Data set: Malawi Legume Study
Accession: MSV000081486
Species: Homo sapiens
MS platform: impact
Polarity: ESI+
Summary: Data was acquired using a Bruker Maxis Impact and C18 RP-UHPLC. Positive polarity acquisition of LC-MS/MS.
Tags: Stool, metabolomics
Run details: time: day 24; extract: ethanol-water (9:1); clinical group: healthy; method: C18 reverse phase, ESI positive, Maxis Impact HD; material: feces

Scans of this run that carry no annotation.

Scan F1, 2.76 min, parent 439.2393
s > 25 %: m/z 147.0443	292.2010	439.2400	204.1024	399.0778	275.1674
m 5–25 %: m/z 221.1287	259.0200	274.1869	117.9853	112.0579	326.0300	405.9940	205.1142

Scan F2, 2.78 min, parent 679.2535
s > 25 %: m/z 365.1352	337.1051
m 5–25 %: m/z 366.1403	338.1205	367.1382	461.3926
w ≤ 5 %: m/z 365.0690	355.4129	650.0116	535.1070	337.0118	475.1060	512.9910	373.0280

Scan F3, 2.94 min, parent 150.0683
s > 25 %: m/z 105.0333
m 5–25 %: m/z 144.9876	106.0398	128.0218	141.0262	118.0103	122.0191	116.0018

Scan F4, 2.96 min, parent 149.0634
s > 25 %: m/z 149.0594
m 5–25 %: m/z 105.0339
w ≤ 5 %: m/z 130.0877	132.0030	105.9603	80.9299	125.9609

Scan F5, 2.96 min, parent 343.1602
s > 25 %: m/z 163.0747	105.0331	164.0787
m 5–25 %: m/z 165.0771	164.1223	337.3961	163.0354	290.2365	298.0443	222.9756	138.1277	285.0422	125.9680	247.0880

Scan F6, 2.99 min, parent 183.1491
s > 25 %: m/z 156.1383	183.1458
m 5–25 %: m/z 159.9687	131.9734	85.0639	125.0176	151.0498	157.1413	107.0261	158.1436	162.0102	97.9670	123.1150	180.0172

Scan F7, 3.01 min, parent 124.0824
s > 25 %: m/z 83.0613	84.9576

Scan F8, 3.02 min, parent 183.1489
s > 25 %: m/z 156.1382	183.1510
m 5–25 %: m/z 159.9664	157.1489	85.0633	161.0999	156.0888
w ≤ 5 %: m/z 151.0724	161.0105	155.1229	165.0916	177.9765	179.1049	124.0379

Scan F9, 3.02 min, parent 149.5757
s > 25 %: m/z 105.0350
m 5–25 %: m/z 136.0488	88.0165	131.0485	82.9454	132.1016	134.0675	97.9894

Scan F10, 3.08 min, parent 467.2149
s > 25 %: m/z 467.2093
m 5–25 %: m/z 376.0218	423.1605	194.9532	169.1317	394.1544	413.0269	197.1161	178.9953	397.8409	120.0724	180.0055	395.9502	329.0975

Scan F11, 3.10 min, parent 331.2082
s > 25 %: m/z 149.0589	331.2070
m 5–25 %: m/z 150.0622	105.0350
w ≤ 5 %: m/z 329.1968

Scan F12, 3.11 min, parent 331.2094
s > 25 %: m/z 149.0600	331.2069
m 5–25 %: m/z 150.0623

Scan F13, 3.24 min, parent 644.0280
s > 25 %: m/z 541.9980	602.0119	514.1579	575.7653	173.0781	80.9535	418.9881	332.1534	503.8755	232.2102	609.3395	209.0829	338.1215	447.9656

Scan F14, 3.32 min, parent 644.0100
s > 25 %: m/z 644.0101
m 5–25 %: m/z 149.0543	337.1033	140.0677	527.1302	347.9943	641.5002	330.0653	400.2110	595.9058	135.0040	463.9116	325.2679	355.2212

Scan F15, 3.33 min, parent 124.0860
s > 25 %: m/z 124.0854
m 5–25 %: m/z 82.0659	83.0597

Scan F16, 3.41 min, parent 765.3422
s > 25 %: m/z 519.1953	765.3338
m 5–25 %: m/z 147.0635	312.1427	471.9934	643.9948	337.1028	373.3092	429.1367	520.1997	356.1021	358.1118	368.0611	447.1840

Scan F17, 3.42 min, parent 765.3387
s > 25 %: m/z 519.1947	765.3352
m 5–25 %: m/z 520.2026	642.2668	763.3248	473.1680	547.1517	739.9509	416.4411	622.0283	353.0879	512.2305	343.1640	749.1230

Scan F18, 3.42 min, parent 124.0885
s > 25 %: m/z 124.0872
m 5–25 %: m/z 84.9620	83.0557	87.9704
w ≤ 5 %: m/z 84.0414	101.0218

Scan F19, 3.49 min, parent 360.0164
s > 25 %: m/z 163.0749
m 5–25 %: m/z 105.0334	334.1841	164.0800	158.0191	151.0079	342.1699	271.0594	319.0025	112.9894	341.3002	214.9587	296.9167	84.0458

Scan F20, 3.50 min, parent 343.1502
s > 25 %: m/z 163.0748
m 5–25 %: m/z 105.0350	285.0718	302.9613	316.9914	164.0806	309.0727	297.9665	212.0366	86.0627	221.0948	201.1185	314.9286	106.0354

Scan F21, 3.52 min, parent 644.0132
s > 25 %: m/z 644.0090
m 5–25 %: m/z 320.0863	511.9439	294.9871	272.9435	525.6168	447.7744	530.9054	97.0653	558.0422	272.9613	297.9185	641.3541	641.2822

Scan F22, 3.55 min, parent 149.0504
s > 25 %: m/z 105.0330
m 5–25 %: m/z 122.0177	105.0081	123.0533	90.9043	127.0131	106.0372

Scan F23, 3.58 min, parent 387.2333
s > 25 %: m/z 387.2346
m 5–25 %: m/z 385.2853	147.0991	315.1054	251.0929	366.9940	160.1149	257.9171	239.1780	105.0303	122.0206	183.8786	367.2402	182.9238

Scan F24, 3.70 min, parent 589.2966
s > 25 %: m/z 343.1657	589.3041
m 5–25 %: m/z 344.1673	587.2902
w ≤ 5 %: m/z 467.2260	211.1216	464.2196	269.1273	465.2249	343.0849	164.0671	344.1306

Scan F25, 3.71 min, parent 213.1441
s > 25 %: m/z 213.1473
m 5–25 %: m/z 84.9552	116.0041	125.9831	194.9784	99.9952	143.9948	171.0752	194.1522	90.9053

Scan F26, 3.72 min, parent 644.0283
s > 25 %: m/z 177.2310	315.1242	328.1608	321.9209	377.8517	560.7145	295.9073	334.9695	253.0695	436.6627	376.3878	148.9018	215.0244	305.1746

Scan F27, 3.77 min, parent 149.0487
s > 25 %: m/z 105.0320
m 5–25 %: m/z 98.0189	106.0345	77.0403	131.0263	147.0899

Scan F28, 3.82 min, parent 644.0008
s > 25 %: m/z 644.0065
m 5–25 %: m/z 337.0984	295.2709	173.1111	641.3885	521.1594	546.1468	570.3696	203.0089	325.9102	149.0635	123.0797	269.9413	248.9236

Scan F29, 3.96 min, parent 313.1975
s > 25 %: m/z 149.0600
m 5–25 %: m/z 313.1952	105.0356
w ≤ 5 %: m/z 150.0633	227.1167

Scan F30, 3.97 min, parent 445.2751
s > 25 %: m/z 445.2780
m 5–25 %: m/z 341.9534	379.0251	85.0644	234.1614	285.0360	320.1459	172.9417	331.9022	372.4186	383.0388	337.1169	356.0189	250.9453

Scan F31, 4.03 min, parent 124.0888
s > 25 %: m/z 124.0870
m 5–25 %: m/z 124.0381	123.0939
w ≤ 5 %: m/z 123.9735	123.0252	123.0445	123.0634

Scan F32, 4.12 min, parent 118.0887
s > 25 %: m/z 118.0860
m 5–25 %: m/z 100.1140	76.9317

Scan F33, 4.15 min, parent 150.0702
s > 25 %: m/z 105.0338
m 5–25 %: m/z 106.0374	97.9875

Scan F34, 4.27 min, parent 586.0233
s > 25 %: m/z 89.0597	133.0858	177.1119	146.0922	232.1322	124.0813	210.1165	155.0997	343.1664
m 5–25 %: m/z 102.0710	199.1257	188.0983	144.0781	166.0867

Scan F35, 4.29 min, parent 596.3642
s > 25 %: m/z 133.0861	89.0583	177.1123	146.0931	124.0821	144.0790
m 5–25 %: m/z 221.1401	155.1009	207.7921	102.0686	166.0887	243.1114	90.0650	168.1023

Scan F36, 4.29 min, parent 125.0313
s > 25 %: m/z 84.9601	116.9661	123.0146	102.9677	108.0434

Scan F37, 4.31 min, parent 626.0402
s > 25 %: m/z 623.0325
m 5–25 %: m/z 622.0287	624.0325	89.0601	124.0815	133.0863	177.1116	166.0894	541.0034	210.1159
w ≤ 5 %: m/z 477.9892	232.1305	287.9486	199.1262

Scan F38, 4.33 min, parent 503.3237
s > 25 %: m/z 503.3210
m 5–25 %: m/z 215.0337	337.1172	99.0776	303.9418	435.7692	162.0997	312.1139	463.0117	144.0763	198.0685	293.9951	352.0060	381.8567

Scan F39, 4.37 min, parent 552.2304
s > 25 %: m/z 529.2146	413.2381
m 5–25 %: m/z 530.2131	511.1958	337.1043	493.1848	512.2173	395.2336	84.0865	431.2349	414.2368	534.3394	287.1514	529.1509

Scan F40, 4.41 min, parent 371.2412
s > 25 %: m/z 371.2400
m 5–25 %: m/z 185.1353	291.1163	353.2159	207.1045	369.2662	283.1391	149.1350	185.9948	352.0938	138.9804	291.9594	217.1545	329.1452

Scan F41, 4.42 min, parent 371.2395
s > 25 %: m/z 371.2412
m 5–25 %: m/z 138.0762	355.2596	233.0704	339.0051	149.0674	284.1128	291.0071	303.9110	338.0035	247.0372	252.0154	270.8915	275.8302

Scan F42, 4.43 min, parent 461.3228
s > 25 %: m/z 461.3260
m 5–25 %: m/z 378.9808	146.1059	215.0387	239.1824	250.9407	299.1707	85.0408	437.1059	248.9214	153.9837	239.1486	351.9957	403.1954

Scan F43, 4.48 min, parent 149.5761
s > 25 %: m/z 105.0327
m 5–25 %: m/z 107.0859	132.1053	146.0241	122.0217	121.0282	83.0635

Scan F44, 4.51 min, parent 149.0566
s > 25 %: m/z 149.0597	105.0334
m 5–25 %: m/z 146.0243
w ≤ 5 %: m/z 132.8836	95.0509	88.9764

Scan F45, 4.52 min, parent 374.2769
s > 25 %: m/z 355.2629	356.2655
m 5–25 %: m/z 374.2765	337.2534	254.2041	171.1175	245.1579	227.1780
w ≤ 5 %: m/z 199.1484	183.1158	239.1814	241.1969	211.1476	273.1844

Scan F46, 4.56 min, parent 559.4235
s > 25 %: m/z 117.0900	541.3948	502.1630	233.1734
m 5–25 %: m/z 117.0688	494.2266	197.0166	175.1360	423.9892	423.3969	509.2247	514.1564	349.2690	126.0143

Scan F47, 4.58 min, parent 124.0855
s > 25 %: m/z 124.0877
m 5–25 %: m/z 91.0143

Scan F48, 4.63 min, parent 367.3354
s > 25 %: m/z 365.1331
m 5–25 %: m/z 147.1152	93.0723	173.1322	116.0707	313.1304	285.2428	317.6657	119.0844
w ≤ 5 %: m/z 124.0150	293.1798	149.1302	289.1538	97.1024

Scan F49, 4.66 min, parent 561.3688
s > 25 %: m/z 561.3616
m 5–25 %: m/z 368.3437	141.0155	367.3152	196.8985	201.1621	394.8844	328.9941	386.2962	440.0962	229.1972	518.8747	205.1938	161.1251

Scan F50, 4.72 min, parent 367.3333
s > 25 %: m/z 365.1342
m 5–25 %: m/z 367.3316	135.1148	147.1161	307.1891	335.1834	137.1365	97.1076	347.1362	150.0025	105.0331	291.1467	365.2032	175.1437

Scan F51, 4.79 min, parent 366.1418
s > 25 %: m/z 366.1393
m 5–25 %: m/z 295.0798	163.9019	364.0607	170.9908	180.0076	221.1708	361.0130	232.9965	139.0700	288.0222	133.1042	204.0744	225.1305

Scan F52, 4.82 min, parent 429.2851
s > 25 %: m/z 429.2822
m 5–25 %: m/z 427.2410	215.0242	287.0408	185.9456	425.0782	195.0959	283.2289	227.0783	241.0266	406.7019	414.2784	172.9490	224.1311

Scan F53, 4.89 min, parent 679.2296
s > 25 %: m/z 365.1349	337.1049
m 5–25 %: m/z 366.1456	338.0946	677.3481	405.2624	503.2461	206.0307	487.2966	577.8892
w ≤ 5 %: m/z 337.0343	619.0244	293.1158	310.0078

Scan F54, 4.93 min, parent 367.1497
s > 25 %: m/z 365.1353
m 5–25 %: m/z 133.1021	265.1331	175.1438	202.1640	224.9793
w ≤ 5 %: m/z 153.0305	109.0321	364.2840	264.9527	284.0191	365.0109	302.0406	319.0588

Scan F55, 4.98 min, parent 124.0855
s > 25 %: m/z 124.0850
m 5–25 %: m/z 119.0232
w ≤ 5 %: m/z 84.9637

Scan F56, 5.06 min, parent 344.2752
s > 25 %: m/z 163.0735	344.2776
m 5–25 %: m/z 105.0350	322.0900	85.0276	164.0764	161.0613	282.9245	328.2179	129.0550	218.1230	325.2596	168.0856	320.0213

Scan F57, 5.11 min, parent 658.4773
s > 25 %: m/z 117.0906	175.1333
m 5–25 %: m/z 233.1722	176.1353	243.9521	552.9068	173.1119	135.1028	557.0339	191.0350	198.0196	291.2127	417.0982	337.1039

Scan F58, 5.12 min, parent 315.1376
s > 25 %: m/z 149.0596
m 5–25 %: m/z 150.0638	105.0333

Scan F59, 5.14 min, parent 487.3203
s > 25 %: m/z 487.3271
m 5–25 %: m/z 142.9550	407.0526	337.1075	140.0750	214.9725	427.1214	449.2696	463.0094	172.0375	217.9888	407.0064	418.2583	485.3040

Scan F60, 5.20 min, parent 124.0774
s > 25 %: m/z 97.0267	84.0475

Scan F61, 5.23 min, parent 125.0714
s > 25 %: m/z 102.9710	84.9606	84.0461	98.0246

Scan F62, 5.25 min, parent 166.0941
s > 25 %: m/z 166.0970	124.0851
m 5–25 %: m/z 125.0715	84.9596	120.9783	162.0151	120.0882	125.0948	107.0434	108.0253	107.0598	148.0842	81.0395	102.9700

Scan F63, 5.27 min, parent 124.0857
s > 25 %: m/z 124.0870
w ≤ 5 %: m/z 98.0089	84.9583	80.0474

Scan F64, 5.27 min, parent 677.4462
s > 25 %: m/z 365.1342	677.4444	337.1033
m 5–25 %: m/z 366.1411	538.5246	339.1071	375.0946	259.0529	365.1840	365.0591	463.2226	629.2185	141.0710	309.1810

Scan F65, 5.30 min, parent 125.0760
s > 25 %: m/z 84.9590	125.0766
m 5–25 %: m/z 102.9711	83.0596	84.0447

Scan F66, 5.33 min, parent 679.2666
s > 25 %: m/z 365.1365	337.1064
m 5–25 %: m/z 366.1404	338.1111	677.4307	283.0226	517.3077	365.0998	500.1765	118.9927	540.5328	343.1726	245.2204	630.0360

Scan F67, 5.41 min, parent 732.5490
s > 25 %: m/z 732.5422	99.0832	77.0225	257.2029	233.1907	691.0400	184.0749	223.0554	117.0922	306.0481	438.0535	372.7416	652.0037
m 5–25 %: m/z 683.3123

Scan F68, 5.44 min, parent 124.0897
s > 25 %: m/z 124.0863
m 5–25 %: m/z 84.9594	118.9150
w ≤ 5 %: m/z 81.0738	83.0569	80.0493	99.9466

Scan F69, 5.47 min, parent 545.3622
s > 25 %: m/z 545.3647	162.1095
m 5–25 %: m/z 532.5451	379.9009	371.9148	398.0643	267.2453	491.9847	233.0676	268.9712	479.0510	186.0771	437.0827	483.1354

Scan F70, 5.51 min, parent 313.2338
s > 25 %: m/z 149.0593	313.2360
m 5–25 %: m/z 105.0338
w ≤ 5 %: m/z 150.0642	293.2117	149.0244

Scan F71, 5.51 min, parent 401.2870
s > 25 %: m/z 401.2881
m 5–25 %: m/z 399.3012	399.0736	394.9298	362.2458
w ≤ 5 %: m/z 221.0224	239.1139	163.0803	188.9497	339.2121	133.9664	244.0120	217.1145	335.9831

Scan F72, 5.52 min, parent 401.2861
s > 25 %: m/z 401.2879
m 5–25 %: m/z 399.3139	324.0413	82.0733	198.0157	215.0231
w ≤ 5 %: m/z 366.3087	381.7584	184.9496	241.9623	367.0060	399.1502	199.1014	252.2403

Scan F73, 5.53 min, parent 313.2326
s > 25 %: m/z 149.0594	313.2359
m 5–25 %: m/z 105.0331
w ≤ 5 %: m/z 150.0624	148.9651	187.0260

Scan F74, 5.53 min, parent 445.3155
s > 25 %: m/z 445.3143
m 5–25 %: m/z 207.8589	240.9406	409.4937	297.1806	298.0154	141.1613	120.0880	296.8969	443.3209	197.0076	158.9243	191.2004	274.0061

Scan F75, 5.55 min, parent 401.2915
s > 25 %: m/z 399.3012	399.0050	399.0808	343.0905	399.1887	349.7579	104.9761	149.9877	172.0040	151.1530	299.9553	366.9929	195.0305	369.1354

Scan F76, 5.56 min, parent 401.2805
s > 25 %: m/z 399.3058
m 5–25 %: m/z 368.9969	376.9886	284.1423	340.9989	133.9986	313.0448	375.9232	124.9959	140.0800	281.0392	298.9374	321.9043	399.0831

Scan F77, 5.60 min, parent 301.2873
s > 25 %: m/z 282.2783
m 5–25 %: m/z 264.2692	283.2830	81.0702	253.2703	172.9832	202.1364	211.2153	153.0966	125.0958	240.2721	285.1205	264.3201
w ≤ 5 %: m/z 284.2939

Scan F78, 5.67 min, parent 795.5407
s > 25 %: m/z 795.5453
w ≤ 5 %: m/z 792.6144	120.0796	714.1572	664.2361	276.9854	337.1002	521.7619	717.6551	117.0884	339.2346	562.2806	709.9905	314.2826

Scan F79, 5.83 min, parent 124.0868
s > 25 %: m/z 124.0872
w ≤ 5 %: m/z 83.0621

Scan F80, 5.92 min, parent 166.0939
s > 25 %: m/z 124.0880
m 5–25 %: m/z 84.9620	125.0930	81.0430	120.0158	149.0118	120.1102	125.9838	130.0330	108.9993	125.0696	148.1099

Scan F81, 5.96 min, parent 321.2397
s > 25 %: m/z 321.2387
m 5–25 %: m/z 281.2523
w ≤ 5 %: m/z 247.1086	263.2361	308.1728	83.0863	133.1041	161.1203	213.1173	148.0832	183.1384	303.0523	319.1616	255.1220

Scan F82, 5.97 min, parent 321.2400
s > 25 %: m/z 321.2365
m 5–25 %: m/z 319.1585	150.1355	265.1059	137.0996	185.1517	261.1404	123.0773	263.2415	157.9428	193.1962	265.9227	224.0447	303.1139

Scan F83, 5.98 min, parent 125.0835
s > 25 %: m/z 84.0465	108.0468	84.9579	97.0655	102.9562	83.0597	115.9569	107.0626

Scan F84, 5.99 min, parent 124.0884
s > 25 %: m/z 124.0870
m 5–25 %: m/z 83.0607
w ≤ 5 %: m/z 79.0556	113.9599	107.0627

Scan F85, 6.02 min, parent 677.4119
s > 25 %: m/z 677.4135	365.1326	337.1010
m 5–25 %: m/z 538.5112	338.1041	366.1437	539.5291	461.2358	154.0583	228.1276	562.9892	91.9648	476.1390	286.9812

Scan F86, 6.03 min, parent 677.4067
s > 25 %: m/z 677.4106	365.1357	337.1028
m 5–25 %: m/z 366.1350	338.1109	631.4062	632.4001	538.5338	621.8817	172.9398	522.6790	364.9612	633.4308	396.8642

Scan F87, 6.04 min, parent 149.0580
s > 25 %: m/z 149.0596	105.0341
m 5–25 %: m/z 137.0545	128.9913
w ≤ 5 %: m/z 95.0510	132.0068	77.0424

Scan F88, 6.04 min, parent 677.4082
s > 25 %: m/z 677.4070	365.1346	337.1060	538.5223
m 5–25 %: m/z 537.5021	366.1288	674.4780	234.8260	639.9225	598.4730	117.0904	458.1922	522.9808	579.7858

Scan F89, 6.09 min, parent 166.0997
s > 25 %: m/z 166.0960	124.0882
m 5–25 %: m/z 125.0805	85.0350	107.0574	147.0916	126.0686
w ≤ 5 %: m/z 123.0495

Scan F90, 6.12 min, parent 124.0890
s > 25 %: m/z 124.0870
w ≤ 5 %: m/z 121.9716	82.0664	107.0596	113.9472	102.9753

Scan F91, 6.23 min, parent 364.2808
s > 25 %: m/z 364.2786	317.1079
m 5–25 %: m/z 299.6874	341.7338	129.1040	241.2543	83.0879	85.0275	205.0096	227.9560	175.0344	195.1306	245.0808	271.1667
